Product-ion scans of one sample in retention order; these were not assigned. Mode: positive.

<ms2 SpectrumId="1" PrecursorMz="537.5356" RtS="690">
<mzs>79.0499 149.0415 225.0435 250.1639 262.2506 274.2773 280.2684 281.0509 282.2793 283.2869 299.0632 299.3078 300.3061 301.0660 302.0648 333.1965 359.0338 416.0441</mzs>
<intensities>1484 1250 1230 1289 2637 1250 1250 1816 10000 1328 2090 3027 2246 1660 2168 1289 1621 2305</intensities>
</ms2>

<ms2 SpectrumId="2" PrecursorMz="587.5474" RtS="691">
<mzs>81.0687 216.9234 253.2166 267.1765 277.1720 302.1166 302.8149 315.2900 334.9767 423.3048 447.0219 464.7325 487.3271 572.8751 574.8561 578.3502 585.4999 587.5482</mzs>
<intensities>987 610 675 792 545 728 584 468 728 507 558 493 610 507 688 637 623 10000</intensities>
</ms2>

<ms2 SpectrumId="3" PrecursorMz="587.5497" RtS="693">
<mzs>87.9775 134.9987 163.1433 166.0916 199.0891 201.1588 206.0402 233.1821 248.1680 268.9599 309.3249 310.3081 350.9934 458.8075 529.3591 584.4658 585.0908 587.5468</mzs>
<intensities>934 791 1266 823 839 918 870 981 886 743 1076 1234 1044 775 870 854 743 10000</intensities>
</ms2>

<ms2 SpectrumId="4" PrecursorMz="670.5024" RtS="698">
<mzs>219.1337 223.0233 235.1108 239.0838 261.1800 267.9895 276.1216 282.2787 283.2663 301.2190 314.3061 382.1847 440.3853 446.2785 558.3743 559.3804 654.6286 670.5020</mzs>
<intensities>949 1040 876 949 1277 1223 949 858 949 1022 1058 1003 985 1058 2335 1132 1313 10000</intensities>
</ms2>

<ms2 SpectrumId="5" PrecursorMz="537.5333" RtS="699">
<mzs>119.0871 155.0850 219.0895 221.1363 224.0992 254.2460 262.2541 264.2713 281.2543 281.3302 282.2804 283.2809 299.0627 299.3079 328.3484 363.7967 469.0106 492.2633</mzs>
<intensities>1265 824 958 1073 939 1188 1073 1149 843 824 10000 2605 1073 1840 862 900 977 1016</intensities>
</ms2>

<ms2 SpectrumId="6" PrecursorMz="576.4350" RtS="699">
<mzs>132.0975 142.0879 189.0132 195.1290 223.1272 251.2120 255.2155 271.1881 281.3043 297.2851 310.3154 313.2955 350.9975 368.9944 437.1871 515.3473 537.0052 576.4268</mzs>
<intensities>1561 1694 1561 2026 1594 1594 2159 1727 1561 1561 1826 1661 2060 1495 1893 1495 1528 10000</intensities>
</ms2>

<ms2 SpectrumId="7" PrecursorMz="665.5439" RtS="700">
<mzs>87.0403 101.0676 171.1043 177.1258 204.1377 221.1157 233.1885 248.1205 250.1476 276.1222 276.1683 277.1257 282.2922 294.1257 295.1449 311.2957 400.2263 663.4191</mzs>
<intensities>1293 1250 1823 1271 3433 1334 1250 1229 1293 10000 1377 2310 1462 2246 1271 1356 1440 1801</intensities>
</ms2>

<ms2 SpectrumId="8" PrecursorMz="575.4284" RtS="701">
<mzs>105.0715 109.0657 113.1307 122.9072 149.1351 166.9487 249.1119 254.1825 255.2549 271.1883 299.3006 333.9627 409.9645 463.3046 464.3018 469.7344 566.1110 575.4283</mzs>
<intensities>637 626 606 688 575 595 606 616 544 555 585 534 585 6538 862 637 842 10000</intensities>
</ms2>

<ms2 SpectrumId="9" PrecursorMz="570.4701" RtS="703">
<mzs>79.0481 104.0063 107.9620 108.8935 109.0619 124.0902 135.0473 137.0580 140.0431 149.0401 153.0549 171.0650 181.0494 182.0521 183.0510 199.0580 284.2581 568.4252</mzs>
<intensities>580 543 534 635 2026 562 728 958 700 608 1362 608 10000 2551 617 2126 580 598</intensities>
</ms2>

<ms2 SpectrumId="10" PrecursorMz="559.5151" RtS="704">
<mzs>87.0437 101.0732 102.0810 153.0513 176.0588 186.8869 210.0250 211.0490 226.9494 242.2873 317.8781 336.9944 469.3148 506.4270 515.3140 516.3344 550.4966 559.5141</mzs>
<intensities>1082 1938 1041 1122 939 1163 1449 1224 1183 1021 1367 1102 1163 1143 1714 980 1021 10000</intensities>
</ms2>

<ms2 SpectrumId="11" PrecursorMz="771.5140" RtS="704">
<mzs>83.0819 109.0988 120.9618 124.8848 184.0715 185.0775 195.0017 217.0955 221.1030 383.3774 433.2340 575.4932 577.5273 709.5162 710.5121 711.5001 768.5740 771.5170</mzs>
<intensities>1242 1307 1046 1111 10000 1454 3530 1030 1503 1078 2206 1030 1814 1781 1503 1209 1209 1177</intensities>
</ms2>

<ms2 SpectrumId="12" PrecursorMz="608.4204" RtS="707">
<mzs>104.0124 149.0426 157.0516 176.0618 234.2427 281.2905 282.3118 282.3169 283.3181 300.3086 304.2797 310.3054 310.3536 446.4712 482.5273 549.1555 606.4197 608.4232</mzs>
<intensities>1160 1277 1296 1180 1102 1044 2128 1644 1432 1122 1044 1548 1393 1044 1083 1257 1122 10000</intensities>
</ms2>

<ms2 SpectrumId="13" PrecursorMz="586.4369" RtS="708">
<mzs>125.1340 217.1311 286.1524 306.1411 342.2239 362.1869 363.1823 399.1566 412.8385 418.2475 418.2988 419.2528 474.3131 474.4149 475.3190 476.3172 530.3734 531.3844</mzs>
<intensities>1827 1731 1827 2212 1635 3245 1515 1562 1587 6562 1538 3413 10000 1587 2717 2212 4375 2019</intensities>
</ms2>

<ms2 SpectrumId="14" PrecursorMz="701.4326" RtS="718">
<mzs>117.0921 135.0011 184.0728 229.1435 266.2902 281.0576 299.0645 336.2039 338.2719 356.0716 359.0275 457.2082 497.2870 498.2929 503.1101 645.3703 646.3723 647.3931</mzs>
<intensities>1613 1472 10000 1426 1378 1589 1449 1519 1892 2360 1472 1378 1378 1799 1613 5562 3083 1472</intensities>
</ms2>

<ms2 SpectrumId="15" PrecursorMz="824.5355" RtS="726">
<mzs>135.0979 146.9783 184.0728 195.0038 234.1756 363.2806 383.1873 498.3277 697.4783 698.4958 699.4980 725.5655 739.1972 756.5486 756.6490 757.5494 758.5516 821.5228</mzs>
<intensities>933 2330 2000 977 1158 963 902 1022 2856 1578 1203 977 933 10000 1278 4136 1338 992</intensities>
</ms2>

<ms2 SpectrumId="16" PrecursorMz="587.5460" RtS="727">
<mzs>82.9552 165.0709 177.1580 191.0214 193.1925 215.1816 215.9989 233.0241 293.0702 307.1748 311.3066 368.9479 471.8381 513.2862 529.2841 585.4515 585.5264 587.5491</mzs>
<intensities>988 860 1067 1051 812 860 717 717 876 876 939 764 732 971 876 1083 1385 10000</intensities>
</ms2>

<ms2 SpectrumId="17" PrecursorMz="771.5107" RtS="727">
<mzs>146.9821 164.0088 184.0713 194.9993 197.0103 340.1431 424.2658 437.2656 459.2449 563.5238 573.4805 599.4852 628.6567 632.5753 709.5096 768.5547 769.4833 771.4999</mzs>
<intensities>1945 1981 10000 8369 1241 1222 2612 1537 1759 1241 1797 1222 1333 1296 2241 1407 1593 1833</intensities>
</ms2>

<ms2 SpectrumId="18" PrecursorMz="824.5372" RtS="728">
<mzs>86.0954 146.9812 175.1341 245.1577 381.1386 415.2523 431.0023 551.5023 573.4878 697.4751 698.4770 755.5540 756.5476 756.7227 757.5524 759.5446 769.3463 821.5275</mzs>
<intensities>1351 2590 1163 1295 1594 1201 1107 1182 3076 3677 3716 2477 10000 1107 8423 1932 1182 1764</intensities>
</ms2>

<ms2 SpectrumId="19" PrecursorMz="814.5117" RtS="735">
<mzs>62.0810 146.9820 169.1937 184.0713 185.0798 208.0013 309.2806 361.2808 381.3003 548.2822 551.5076 573.4875 685.4868 697.4753 698.4791 752.5037 756.5566 757.5475</mzs>
<intensities>1749 4700 1854 5562 1619 1724 1566 1697 2115 2010 1802 3108 1646 2769 1802 1827 10000 3838</intensities>
</ms2>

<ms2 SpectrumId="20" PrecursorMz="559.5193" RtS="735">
<mzs>101.0739 134.9992 175.0169 201.1736 204.1365 215.1884 233.2285 254.0500 321.9119 352.8967 397.3890 413.7940 499.5911 515.3180 516.3285 539.4141 557.4999 559.5186</mzs>
<intensities>969 779 900 917 1177 1021 1055 934 1142 779 813 1072 831 986 1558 848 831 10000</intensities>
</ms2>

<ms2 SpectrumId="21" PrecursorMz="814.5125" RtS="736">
<mzs>86.0934 98.9841 110.0398 146.9821 184.0737 270.9888 297.0935 388.3068 441.2456 515.2666 573.4918 697.4738 698.2538 756.5468 757.5505 759.5486 810.5880 812.5294</mzs>
<intensities>1503 1345 1592 3340 6143 1345 1771 1367 1570 1479 2578 2264 1345 10000 4551 1345 1479 1503</intensities>
</ms2>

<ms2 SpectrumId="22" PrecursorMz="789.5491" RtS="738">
<mzs>164.0089 177.1636 184.0737 184.1151 185.0771 198.9771 262.1286 267.2709 298.0992 309.2064 603.5333 649.5449 677.4142 717.4508 729.5369 786.5848 787.5982 789.5443</mzs>
<intensities>854 743 10000 743 1476 777 854 799 865 854 1498 1043 888 766 1066 2075 721 5537</intensities>
</ms2>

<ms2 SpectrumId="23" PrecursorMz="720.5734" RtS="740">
<mzs>115.0731 117.0907 137.0944 145.0863 184.0713 203.1281 210.0941 242.2748 247.1694 261.2144 417.2761 573.5872 577.5167 578.5569 608.4015 611.3273 662.0933 718.5240</mzs>
<intensities>1083 1156 1376 972 10000 1046 1101 1064 991 1193 1027 1009 1119 1963 1009 1101 1027 1027</intensities>
</ms2>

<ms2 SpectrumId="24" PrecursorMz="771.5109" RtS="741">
<mzs>89.0602 97.0648 112.1219 137.1327 146.9845 164.0114 184.0726 185.1194 195.0025 573.4991 577.5132 578.5284 585.4744 659.5900 709.5087 768.5620 769.4782 771.5179</mzs>
<intensities>1725 1398 1484 1420 2423 2642 7817 1572 10000 1791 1943 2380 1791 1442 1855 1506 1747 2030</intensities>
</ms2>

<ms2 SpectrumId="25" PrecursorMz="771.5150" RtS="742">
<mzs>117.0886 125.0897 146.9809 155.1395 164.0071 167.9750 184.0724 195.0010 207.2148 249.1243 379.2021 482.2415 563.5297 573.4798 768.5248 769.5400 769.6042 771.5129</mzs>
<intensities>925 896 2805 1160 1263 1057 10000 4875 1028 925 999 1013 1175 1175 999 1072 1101 1190</intensities>
</ms2>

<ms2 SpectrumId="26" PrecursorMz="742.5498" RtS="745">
<mzs>82.9431 85.0987 115.0720 124.9990 146.9800 164.0061 184.0739 186.0795 195.0066 198.9724 218.9259 263.2318 488.3088 537.4800 601.5169 603.5231 683.4948 742.5576</mzs>
<intensities>1384 1622 1599 1622 2983 1814 10000 1504 2172 1456 1575 1527 1552 1527 1742 2959 1742 2196</intensities>
</ms2>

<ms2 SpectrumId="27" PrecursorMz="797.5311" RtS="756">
<mzs>108.0884 111.1144 125.0010 140.9697 171.1150 184.0726 185.0761 195.0022 197.0083 198.9719 328.2879 610.3777 612.5504 655.5862 778.4366 793.4893 795.5782 795.6110</mzs>
<intensities>1891 1584 1512 1655 2175 10000 2365 5225 1631 1512 1537 1584 1726 1844 1608 2576 1868 3452</intensities>
</ms2>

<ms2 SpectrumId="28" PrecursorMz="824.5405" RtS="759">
<mzs>146.9809 162.0476 162.9533 171.0525 184.0728 393.9996 538.4995 551.5068 573.4883 684.5388 697.4800 697.7761 756.5469 757.5543 758.5547 766.4969 821.5450 822.5106</mzs>
<intensities>5034 1458 2009 1281 4702 1434 1677 4370 2737 1390 4392 1942 10000 5874 2318 1854 2119 1324</intensities>
</ms2>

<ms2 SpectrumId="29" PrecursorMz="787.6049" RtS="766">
<mzs>124.9964 135.1006 139.0243 184.0729 185.0789 186.0760 205.1000 297.0977 441.2330 551.4835 604.5418 649.5075 724.4850 725.5375 783.5716 784.5205 784.5611 784.6074</mzs>
<intensities>1333 691 662 10000 1659 651 602 1283 750 641 592 780 770 800 740 602 691 632</intensities>
</ms2>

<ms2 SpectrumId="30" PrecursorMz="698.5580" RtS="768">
<mzs>90.9769 139.1089 153.0547 163.0758 181.0483 181.0857 207.0645 209.0814 235.0585 253.0713 254.0775 255.0771 255.7796 309.1327 309.2840 327.1445 339.1417 591.3905</mzs>
<intensities>968 900 900 1572 4329 995 1532 1451 4636 10000 1331 1129 873 1909 981 1237 1062 955</intensities>
</ms2>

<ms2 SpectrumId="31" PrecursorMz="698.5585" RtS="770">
<mzs>61.9871 107.9646 133.0661 149.0869 181.0500 181.0820 209.0813 218.0498 235.0611 253.0728 254.0758 255.1189 271.0800 309.1321 311.2925 327.1416 337.2713 591.3813</mzs>
<intensities>1035 789 1035 880 3455 1592 2717 919 1863 10000 1941 1009 1216 2329 919 957 1449 1242</intensities>
</ms2>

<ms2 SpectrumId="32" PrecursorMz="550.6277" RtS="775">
<mzs>90.9727 94.0703 161.1283 185.1195 191.0406 197.1024 213.1220 223.8846 245.1799 295.1735 315.1378 338.7999 430.2689 493.2199 514.2728 519.4745 540.4461 550.6248</mzs>
<intensities>1093 1605 1279 1256 1140 1628 1140 1093 1163 1395 1349 1279 1140 1186 1093 1163 1186 10000</intensities>
</ms2>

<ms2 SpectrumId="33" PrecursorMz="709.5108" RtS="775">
<mzs>98.9838 184.0730 186.0782 329.2488 339.8764 495.2672 496.2751 551.3282 552.3264 552.4066 553.3315 559.3898 607.3932 608.3916 663.4541 664.4553 706.5334 707.5958</mzs>
<intensities>1125 2952 1125 1125 1381 2993 1401 10000 2080 1592 1486 1189 8091 3906 7007 2378 1571 1104</intensities>
</ms2>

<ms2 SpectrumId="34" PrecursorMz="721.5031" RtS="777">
<mzs>87.0417 161.0319 170.1659 184.0717 255.2279 380.9245 386.2450 422.8324 458.2989 551.3200 552.3266 578.5192 607.3842 648.2172 663.4622 668.9689 685.1323 685.4318</mzs>
<intensities>807 879 879 7090 864 1095 1254 807 807 2566 966 1081 1153 822 1038 822 966 10000</intensities>
</ms2>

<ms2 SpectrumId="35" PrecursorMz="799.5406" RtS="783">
<mzs>61.8881 90.8874 125.0014 134.0697 135.0516 135.0770 136.0851 137.1040 139.0798 184.0736 185.0743 195.0025 551.0241 603.5283 685.4495 698.6242 794.9976 796.5116</mzs>
<intensities>1854 1854 1561 1512 3000 1732 4438 4585 2585 10000 3220 3171 1561 1757 1683 1635 1561 2463</intensities>
</ms2>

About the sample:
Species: Homo sapiens
Acquired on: maXis
This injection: method: maXis; material: sputum; time: day -66; clinical group: non-cystic fibrosis
Dataset: Rapid Response non-CF1
Repository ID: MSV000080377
